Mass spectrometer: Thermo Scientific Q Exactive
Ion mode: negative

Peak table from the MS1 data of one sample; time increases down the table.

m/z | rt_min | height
189.004 | 4.16 | 2.3e5
169.007 | 4.18 | 1.5e5
161.009 | 4.19 | 1.2e5
190.014 | 4.20 | 1.9e5
143.107 | 4.20 | 6.6e5
171.004 | 4.20 | 1.5e5
486.123 | 4.21 | 4.9e5
179.035 | 4.21 | 2.0e5
555.272 | 4.21 | 5.2e5
202.090 | 4.23 | 5.2e5
148.040 | 4.23 | 1.5e5
265.074 | 4.24 | 2.7e5
556.276 | 4.24 | 1.6e5
267.090 | 4.25 | 2.0e5
83.025 | 4.27 | 1.8e5
406.419 | 4.28 | 3.1e5
255.052 | 4.28 | 1.6e5
512.267 | 4.28 | 3.9e5
117.019 | 4.29 | 2.6e5
683.206 | 4.29 | 1.3e5
904.782 | 4.29 | 1.3e5
215.014 | 4.29 | 1.1e5
241.012 | 4.29 | 1.9e5
243.045 | 4.29 | 1.6e5
183.066 | 4.30 | 4.5e5
90.019 | 4.30 | 1.3e5
205.035 | 4.30 | 1.1e5
406.905 | 4.30 | 3.1e5
252.941 | 4.30 | 1.5e5
147.066 | 4.30 | 1.5e5
852.318 | 4.31 | 4.3e5
682.707 | 4.31 | 1.5e5
345.087 | 4.31 | 1.4e5
171.102 | 4.31 | 1.1e5
405.895 | 4.31 | 4.7e5
241.030 | 4.31 | 2.2e5
701.196 | 4.31 | 1.3e5
365.245 | 4.31 | 1.2e5
445.143 | 4.32 | 4.3e5
974.272 | 4.32 | 3.1e5
147.032 | 4.32 | 1.1e5
904.280 | 4.32 | 1.1e5
514.283 | 4.32 | 9.0e5
378.131 | 4.32 | 9.0e5
96.969 | 4.32 | 4.3e5
888.293 | 4.32 | 3.3e5
978.268 | 4.32 | 2.7e5
923.266 | 4.32 | 1.7e5
192.066 | 4.32 | 1.7e5
276.977 | 4.32 | 1.6e5
251.037 | 4.32 | 1.4e5
103.040 | 4.32 | 1.4e5
683.706 | 4.32 | 1.3e5
333.110 | 4.32 | 1.3e5
277.122 | 4.32 | 1.1e5
921.269 | 4.32 | 1.1e5
885.293 | 4.33 | 8.1e5
886.794 | 4.33 | 1.5e5
312.907 | 4.33 | 1.2e5
313.099 | 4.34 | 3.7e5
727.195 | 4.34 | 1.5e5
405.912 | 4.34 | 7.2e5
887.291 | 4.34 | 6.9e5
976.270 | 4.34 | 4.4e5
379.135 | 4.34 | 2.7e5
885.795 | 4.34 | 1.8e5
905.279 | 4.34 | 1.2e5
781.198 | 4.34 | 1.1e5
146.024 | 4.35 | 4.6e5
198.954 | 4.35 | 2.3e5
406.421 | 4.35 | 6.9e5
853.319 | 4.35 | 1.5e5
481.120 | 4.35 | 1.4e5
219.175 | 4.35 | 1.1e5
478.120 | 4.36 | 7.4e5
886.295 | 4.36 | 6.2e5
218.103 | 4.36 | 4.2e5
406.913 | 4.36 | 2.2e5
98.967 | 4.36 | 1.8e5
728.696 | 4.36 | 1.1e5
118.030 | 4.37 | 1.4e5
700.693 | 4.37 | 1.3e5
121.040 | 4.38 | 1.6e5
406.437 | 4.38 | 4.8e5
96.969 | 4.38 | 3.8e5
71.013 | 4.39 | 5.3e5
480.116 | 4.39 | 4.5e5
975.276 | 4.39 | 1.8e5
85.999 | 4.41 | 6.2e5
639.126 | 4.41 | 1.1e5
96.969 | 4.41 | 3.6e5
406.438 | 4.42 | 2.5e5
532.126 | 4.42 | 2.1e5
692.129 | 4.42 | 1.2e5
694.126 | 4.42 | 1.2e5
588.120 | 4.42 | 1.7e5
406.421 | 4.44 | 3.9e5
585.127 | 4.44 | 1.4e5
406.434 | 4.46 | 3.3e5
584.126 | 4.47 | 2.7e5
534.123 | 4.47 | 2.2e5
401.153 | 4.49 | 4.1e5
587.125 | 4.50 | 1.4e5
531.123 | 4.51 | 7.1e5
405.913 | 4.52 | 2.2e5
586.123 | 4.54 | 3.7e5
535.116 | 4.54 | 2.3e5
533.119 | 4.55 | 6.9e5
405.899 | 4.57 | 2.3e5
405.912 | 4.64 | 1.6e5
332.059 | 4.72 | 2.6e5
406.430 | 4.76 | 1.4e5
330.919 | 4.90 | 1.2e5
222.010 | 5.00 | 1.7e5
224.007 | 5.11 | 2.1e5
116.004 | 5.33 | 2.7e5
148.040 | 5.49 | 2.1e5
118.001 | 5.57 | 1.8e5
205.046 | 6.63 | 1.2e5
169.070 | 6.63 | 4.4e5
138.056 | 6.63 | 2.7e5
122.061 | 6.64 | 2.0e5
837.504 | 6.74 | 1.2e5
166.051 | 6.75 | 4.4e5
206.040 | 6.77 | 4.2e5
151.059 | 6.78 | 1.4e5
462.323 | 6.91 | 1.4e5
873.340 | 6.99 | 1.2e5
294.179 | 7.02 | 6.0e5
236.105 | 7.03 | 2.9e5
171.004 | 7.03 | 1.9e5
221.154 | 7.03 | 1.7e5
331.149 | 7.04 | 3.9e5
169.007 | 7.04 | 1.7e5
838.504 | 7.08 | 1.1e5
698.660 | 7.11 | 1.1e5
286.604 | 7.17 | 2.5e5
348.177 | 7.17 | 2.3e5
83.025 | 7.17 | 2.1e5
295.609 | 7.18 | 6.7e5
288.619 | 7.18 | 8.0e5
142.998 | 7.18 | 3.3e5
341.169 | 7.18 | 2.5e5
406.167 | 7.18 | 2.2e5
241.030 | 7.18 | 1.8e5
226.012 | 7.18 | 1.6e5
460.216 | 7.18 | 1.5e5
189.004 | 7.18 | 1.5e5
329.169 | 7.18 | 1.5e5
526.294 | 7.18 | 1.2e5
254.623 | 7.18 | 1.1e5
602.344 | 7.19 | 5.3e5
328.161 | 7.19 | 3.5e5
208.985 | 7.19 | 3.3e5
336.159 | 7.19 | 2.4e5
122.975 | 7.19 | 2.3e5
576.286 | 7.19 | 2.0e5
488.247 | 7.19 | 1.9e5
314.081 | 7.19 | 1.7e5
504.309 | 7.19 | 1.5e5
626.346 | 7.19 | 1.4e5
161.009 | 7.19 | 1.3e5
467.155 | 7.19 | 1.2e5
210.982 | 7.19 | 1.2e5
462.232 | 7.19 | 1.1e5
556.317 | 7.19 | 8.3e5
476.278 | 7.19 | 3.8e5
528.308 | 7.19 | 3.1e5
604.317 | 7.19 | 2.7e5
643.287 | 7.19 | 2.0e5
427.261 | 7.19 | 1.8e5
490.263 | 7.19 | 1.3e5
480.309 | 7.20 | 5.0e5
228.993 | 7.20 | 1.6e5
498.262 | 7.20 | 1.6e5
528.285 | 7.20 | 1.3e5
343.149 | 7.20 | 1.2e5
452.278 | 7.20 | 4.6e5
544.267 | 7.20 | 3.4e5
605.300 | 7.20 | 2.6e5
457.236 | 7.20 | 1.2e5
336.661 | 7.20 | 1.1e5
568.267 | 7.21 | 4.4e5
599.319 | 7.21 | 2.5e5
561.333 | 7.21 | 2.0e5
206.082 | 7.21 | 1.3e5
224.165 | 7.21 | 1.3e5
433.235 | 7.21 | 1.3e5
134.894 | 7.21 | 1.1e5
296.617 | 7.21 | 3.7e5
410.200 | 7.21 | 3.0e5
192.066 | 7.22 | 3.9e5
260.104 | 7.22 | 1.3e5
162.839 | 7.24 | 5.3e5
160.842 | 7.24 | 5.0e5
164.836 | 7.24 | 1.6e5
597.493 | 7.25 | 1.8e5
595.288 | 7.25 | 1.7e5
598.492 | 7.25 | 1.5e5
90.019 | 7.26 | 1.4e5
